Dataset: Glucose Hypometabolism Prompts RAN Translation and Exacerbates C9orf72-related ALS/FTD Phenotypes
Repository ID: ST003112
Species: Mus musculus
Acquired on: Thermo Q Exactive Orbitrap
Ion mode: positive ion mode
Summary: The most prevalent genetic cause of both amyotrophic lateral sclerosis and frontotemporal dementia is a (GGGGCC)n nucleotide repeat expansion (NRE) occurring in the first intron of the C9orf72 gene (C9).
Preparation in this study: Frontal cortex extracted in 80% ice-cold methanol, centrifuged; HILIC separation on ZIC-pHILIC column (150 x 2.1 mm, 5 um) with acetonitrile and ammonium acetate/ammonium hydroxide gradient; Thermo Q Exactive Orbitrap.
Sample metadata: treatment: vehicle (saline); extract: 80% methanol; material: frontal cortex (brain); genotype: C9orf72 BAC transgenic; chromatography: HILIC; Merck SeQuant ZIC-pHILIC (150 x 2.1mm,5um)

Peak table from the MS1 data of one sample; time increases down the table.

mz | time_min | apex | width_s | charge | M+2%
219.018 | 8.14 | 1.4e5 | 10 | - | -
245.160 | 8.14 | 1.2e5 | 10 | - | -
202.122 | 8.14 | 1.1e5 | 165 | - | -
184.096 | 8.14 | 8.9e4 | 14 | - | -
138.055 | 8.14 | 6.8e4 | 20 | - | -
124.039 | 8.14 | 6.2e4 | 76 | - | -
164.143 | 8.14 | 6.2e4 | 73 | - | -
221.016 | 8.14 | 4.8e4 | 10 | - | -
125.090 | 8.14 | 4.7e4 | 16 | - | -
276.065 | 8.14 | 4.6e4 | 10 | - | -
327.007 | 8.14 | 4.1e4 | 54 | - | -
110.060 | 8.14 | 4.0e4 | 38 | - | -
192.101 | 8.14 | 3.7e4 | 16 | - | -
397.254 | 8.14 | 3.5e4 | 10 | - | -
174.038 | 8.14 | 3.3e4 | 10 | - | -
214.145 | 8.14 | 2.5e4 | 58 | - | -
88.075 | 8.16 | 4.1e5 | 12 | - | -
327.157 | 8.16 | 2.5e5 | 10 | 1 | -
399.161 | 8.16 | 2.0e5 | 10 | - | -
160.034 | 8.16 | 1.8e5 | 11 | - | -
302.206 | 8.16 | 1.5e5 | 11 | - | -
231.133 | 8.16 | 1.5e5 | 7 | - | -
204.994 | 8.16 | 1.0e5 | 189 | - | -
205.118 | 8.16 | 9.5e4 | 10 | - | -
135.055 | 8.16 | 6.0e4 | 18 | - | -
240.108 | 8.16 | 5.5e4 | 17 | - | -
119.016 | 8.16 | 4.9e4 | 6 | - | -
79.990 | 8.16 | 3.4e4 | 17 | - | -
174.123 | 8.16 | 3.3e4 | 6 | - | -
257.080 | 8.16 | 3.1e4 | 11 | - | -
176.164 | 8.16 | 2.9e4 | 12 | - | -
142.049 | 8.16 | 2.8e4 | 13 | - | -
217.154 | 8.18 | 1.5e5 | 12 | - | -
342.151 | 8.18 | 1.5e5 | 7 | - | -
128.070 | 8.18 | 9.2e4 | 102 | - | -
299.118 | 8.18 | 8.4e4 | 8 | - | -
220.070 | 8.18 | 7.6e4 | 10 | - | -
239.087 | 8.18 | 7.0e4 | 16 | - | -
285.095 | 8.18 | 6.5e4 | 13 | - | -
192.074 | 8.18 | 3.8e4 | 8 | - | -
226.091 | 8.18 | 3.4e4 | 14 | - | -
369.088 | 8.18 | 3.3e4 | 7 | - | -
297.079 | 8.18 | 3.1e4 | 7 | - | -
200.027 | 8.18 | 2.9e4 | 13 | - | -
347.106 | 8.20 | 4.6e5 | 12 | 1 | -
589.171 | 8.20 | 1.8e5 | 10 | 1 | -
328.062 | 8.20 | 1.8e5 | 14 | 1 | -
182.084 | 8.20 | 1.5e5 | 10 | - | -
74.060 | 8.20 | 1.1e5 | 90 | - | -
183.061 | 8.20 | 8.2e4 | 87 | - | -
153.053 | 8.20 | 6.2e4 | 12 | - | -
517.167 | 8.20 | 4.6e4 | 6 | - | -
284.082 | 8.20 | 3.7e4 | 7 | - | -
226.047 | 8.20 | 3.5e4 | 12 | - | -
104.101 | 8.22 | 3.2e5 | 17 | - | -
255.064 | 8.22 | 1.1e5 | 12 | - | -
104.129 | 8.22 | 8.0e4 | 14 | - | -
158.092 | 8.22 | 7.8e4 | 11 | - | -
567.189 | 8.22 | 7.3e4 | 10 | - | -
334.160 | 8.22 | 6.2e4 | 8 | - | -
117.077 | 8.22 | 5.7e4 | 7 | - | -
242.150 | 8.22 | 5.2e4 | 11 | - | -
181.162 | 8.24 | 9.6e4 | 97 | - | -
153.040 | 8.24 | 5.8e4 | 12 | - | -
288.202 | 8.24 | 5.8e4 | 8 | - | -
152.081 | 8.24 | 4.2e4 | 12 | - | -
97.040 | 8.24 | 3.3e4 | 16 | - | -
214.038 | 8.24 | 3.2e4 | 8 | - | -
104.099 | 8.26 | 2.0e5 | 36 | - | -
80.049 | 8.26 | 7.7e4 | 98 | - | -
610.182 | 8.26 | 5.2e4 | 65 | 1 | -
277.046 | 8.26 | 4.3e4 | 8 | - | -
423.092 | 8.26 | 4.1e4 | 14 | - | -
710.134 | 8.26 | 4.1e4 | 13 | - | -
261.069 | 8.26 | 3.5e4 | 5 | - | -
124.024 | 8.26 | 3.5e4 | 67 | - | -
99.091 | 8.26 | 3.2e4 | 6 | - | -
688.154 | 8.28 | 2.8e5 | 12 | 1 | 6
147.117 | 8.28 | 2.3e5 | 22 | - | -
182.031 | 8.28 | 1.4e5 | 136 | - | -
180.044 | 8.28 | 7.0e4 | 25 | - | -
206.991 | 8.28 | 6.0e4 | 87 | - | -
263.060 | 8.28 | 5.8e4 | 10 | - | -
184.060 | 8.28 | 5.6e4 | 7 | - | -
164.091 | 8.28 | 4.4e4 | 8 | - | -
161.092 | 8.28 | 3.3e4 | 13 | - | -
89.071 | 8.28 | 3.2e4 | 5 | - | -
257.053 | 8.30 | 4.5e4 | 11 | - | -
200.022 | 8.32 | 2.2e5 | 62 | - | -
104.095 | 8.32 | 2.0e5 | 10 | - | -
140.001 | 8.32 | 1.5e5 | 118 | - | -
208.074 | 8.32 | 7.7e4 | 84 | - | -
202.070 | 8.32 | 2.8e4 | 7 | - | -
139.018 | 8.34 | 7.4e4 | 24 | - | -
149.117 | 8.34 | 5.7e4 | 25 | - | -
106.045 | 8.34 | 5.4e4 | 19 | - | -
243.183 | 8.34 | 5.0e4 | 7 | - | -
106.116 | 8.34 | 2.8e4 | 16 | - | -
207.206 | 8.36 | 7.0e4 | 10 | - | -
274.091 | 8.36 | 4.1e4 | 7 | - | -
